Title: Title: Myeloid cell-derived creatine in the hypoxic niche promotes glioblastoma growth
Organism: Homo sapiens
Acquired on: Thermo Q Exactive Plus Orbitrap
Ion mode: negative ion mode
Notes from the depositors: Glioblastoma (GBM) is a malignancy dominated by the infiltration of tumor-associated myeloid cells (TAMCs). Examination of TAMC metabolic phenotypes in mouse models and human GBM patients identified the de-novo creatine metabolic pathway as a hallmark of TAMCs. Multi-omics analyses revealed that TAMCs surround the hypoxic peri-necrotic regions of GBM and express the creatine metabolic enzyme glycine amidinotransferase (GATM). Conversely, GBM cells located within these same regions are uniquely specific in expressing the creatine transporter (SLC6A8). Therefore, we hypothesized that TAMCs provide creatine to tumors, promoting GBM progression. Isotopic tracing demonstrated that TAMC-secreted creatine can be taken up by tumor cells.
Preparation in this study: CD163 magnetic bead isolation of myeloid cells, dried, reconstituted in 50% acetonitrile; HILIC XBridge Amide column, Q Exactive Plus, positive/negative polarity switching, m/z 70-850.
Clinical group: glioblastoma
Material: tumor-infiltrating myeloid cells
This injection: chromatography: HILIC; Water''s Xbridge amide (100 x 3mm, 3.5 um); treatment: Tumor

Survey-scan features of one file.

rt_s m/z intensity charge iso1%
12 127.040 1.4e4 - -
16 196.984 2.5e4 - -
16 168.914 2.0e4 - -
18 119.044 4.7e4 - -
18 141.011 3.1e4 - -
18 223.083 2.1e4 - -
18 140.972 1.5e4 - -
20 118.030 2.2e4 - -
20 157.062 1.9e4 - -
20 174.829 1.7e4 - -
23 119.071 9.1e4 - -
23 220.996 4.0e4 - -
23 159.103 2.0e4 - -
25 118.990 3.6e4 - -
25 242.176 2.1e4 - -
25 118.023 1.4e4 - -
27 119.020 2.6e4 - -
27 133.992 2.3e4 - -
29 398.032 2.0e4 - -
29 258.765 1.7e4 - -
29 136.942 1.6e4 - -
31 118.899 5.2e4 - -
31 122.025 4.4e4 - -
31 117.929 1.9e4 - -
33 74.033 1.7e4 - -
33 136.040 1.6e4 - -
35 119.082 3.6e4 - -
35 171.066 3.0e4 - -
35 165.067 3.0e4 - -
35 157.051 1.8e4 - -
39 159.965 2.6e4 - -
39 159.066 2.4e4 - -
39 356.104 2.0e4 - -
39 138.988 2.0e4 - -
39 119.046 1.9e4 - -
41 96.922 2.6e4 - -
41 305.023 2.3e4 - -
41 84.022 1.5e4 - -
45 156.998 1.1e5 - -
45 119.071 9.7e4 - -
45 141.023 4.1e4 - -
45 266.078 3.3e4 - -
45 99.008 2.1e4 - -
45 170.911 1.6e4 - -
45 125.043 1.4e4 - -
46 129.092 2.3e4 - -
46 162.940 1.8e4 - -
48 118.041 2.0e4 - -
50 118.999 9.7e4 - -
50 119.041 7.7e4 - -
50 119.044 3.5e4 - -
50 277.007 1.8e4 - -
50 141.062 1.6e4 - -
50 159.103 1.5e4 - -
52 202.988 2.2e4 - -
52 145.062 1.6e4 - -
54 398.032 2.6e4 - -
54 328.901 2.2e4 - -
54 184.832 2.2e4 - -
56 89.044 5.2e4 - -
56 89.996 2.6e4 - -
56 118.931 2.0e4 - -
56 162.983 1.3e4 - -
58 60.005 1.1e4 - -
59 156.984 4.6e4 - -
59 223.082 2.8e4 - -
59 119.020 2.3e4 - -
59 171.078 1.9e4 - -
62 181.072 2.7e4 - -
64 60.020 5.9e4 - -
64 82.954 5.4e4 - -
64 193.009 2.6e4 - -
64 131.957 2.2e4 - -
64 206.879 1.6e4 - -
64 82.041 1.5e4 - -
64 192.968 1.3e4 - -
66 196.994 1.6e4 - -
67 66.010 3.0e4 - -
69 232.979 2.3e4 - -
71 155.046 2.1e4 - -
71 257.115 1.8e4 - -
73 135.895 2.3e4 - -
73 320.997 2.2e4 - -
73 157.051 2.1e4 - -
73 99.008 1.9e4 - -
73 290.935 1.5e4 - -
73 165.023 1.4e4 - -
75 327.115 2.1e4 - -
75 102.957 1.9e4 - -
75 65.998 1.5e4 - -
75 118.041 1.5e4 - -
77 156.998 1.2e5 - -
77 141.011 3.1e4 - -
77 120.020 2.9e4 - -
77 171.831 1.5e4 - -
77 445.188 1.5e4 - -
80 119.001 9.5e4 - -
80 120.036 2.9e4 - -
80 159.086 2.6e4 - -
80 266.078 2.6e4 - -
80 136.040 2.2e4 - -
80 60.030 1.3e4 - -
80 61.031 1.2e4 - -
82 157.062 2.2e4 - -
82 253.217 2.2e4 - -
85 119.081 4.8e4 - -
85 222.044 1.7e4 - -
85 171.066 1.7e4 - -
87 119.045 2.5e4 - -
87 129.092 2.1e4 - -
87 90.045 1.2e4 - -
88 277.007 1.8e4 - -
88 155.046 1.7e4 - -
90 248.974 3.2e4 - -
90 398.032 2.6e4 - -
90 269.212 2.5e4 - -
90 312.926 2.5e4 - -
90 266.090 1.9e4 - -
90 174.008 1.5e4 - -
92 84.952 2.2e4 - -
94 138.988 1.9e4 - -
94 140.972 1.9e4 - -
94 159.066 1.7e4 - -
94 145.070 1.6e4 - -
94 122.042 1.5e4 - -
96 112.896 2.9e4 - -
96 96.922 2.6e4 - -
96 283.029 2.5e4 - -
96 256.966 2.0e4 - -
96 320.997 1.6e4 - -
98 119.172 1.1e5 - -
98 118.897 8.2e4 - -
98 193.009 3.0e4 - -
98 181.035 2.9e4 - -
98 143.108 2.8e4 - -
100 119.000 1.0e5 - -
102 156.998 1.3e5 - -
102 236.992 2.7e4 - -
102 151.051 2.2e4 - -
102 196.984 1.3e4 - -
103 119.018 1.4e5 - -
103 122.025 4.3e4 - -
105 60.020 5.4e4 - -
105 141.011 3.2e4 - -
105 126.031 3.0e4 - -
105 99.008 2.7e4 - -
105 157.062 2.2e4 - -
105 257.115 1.9e4 - -
107 217.012 2.7e4 - -
107 130.059 2.0e4 - -
109 91.030 5.4e4 - -
109 159.992 3.5e4 - -
109 130.042 2.2e4 - -
109 232.979 2.0e4 - -
111 196.994 3.1e4 - -
111 84.952 2.9e4 - -
111 178.978 2.4e4 - -
111 141.062 1.7e4 - -
111 418.018 1.6e4 - -
113 130.051 8.7e4 - -
113 119.082 3.9e4 - -
113 151.040 1.9e4 - -
113 125.024 1.8e4 - -
113 219.007 1.2e4 - -
115 146.025 3.7e4 - -
115 191.108 2.8e4 - -
115 211.931 2.8e4 - -
115 305.023 2.8e4 - -
115 391.978 2.8e4 - -
115 162.940 1.9e4 - -
115 168.067 1.3e4 - -
117 266.090 1.6e4 - -
119 141.023 4.3e4 - -
119 82.041 1.7e4 - -
119 234.098 1.6e4 - -
119 182.989 1.5e4 - -
121 122.025 4.5e4 - -
121 93.348 1.6e4 - -
123 159.066 2.0e4 - -
124 60.020 5.0e4 - -
124 99.008 2.7e4 - -
124 398.032 2.5e4 - -
124 174.004 2.4e4 - -
124 269.212 2.3e4 - -
124 256.966 1.9e4 - -
124 125.043 1.5e4 - -
124 330.898 1.3e4 - -
126 118.899 6.0e4 - -
126 278.001 4.3e4 - -
126 119.044 4.0e4 - -
126 86.000 2.8e4 - -
126 202.987 1.8e4 - -
126 144.030 1.7e4 - -
126 138.988 1.7e4 - -
128 328.901 2.9e4 - -
128 159.965 2.8e4 - -
128 133.992 2.0e4 - -
130 99.008 2.6e4 - -
130 157.044 2.5e4 - -
130 200.023 2.3e4 - -
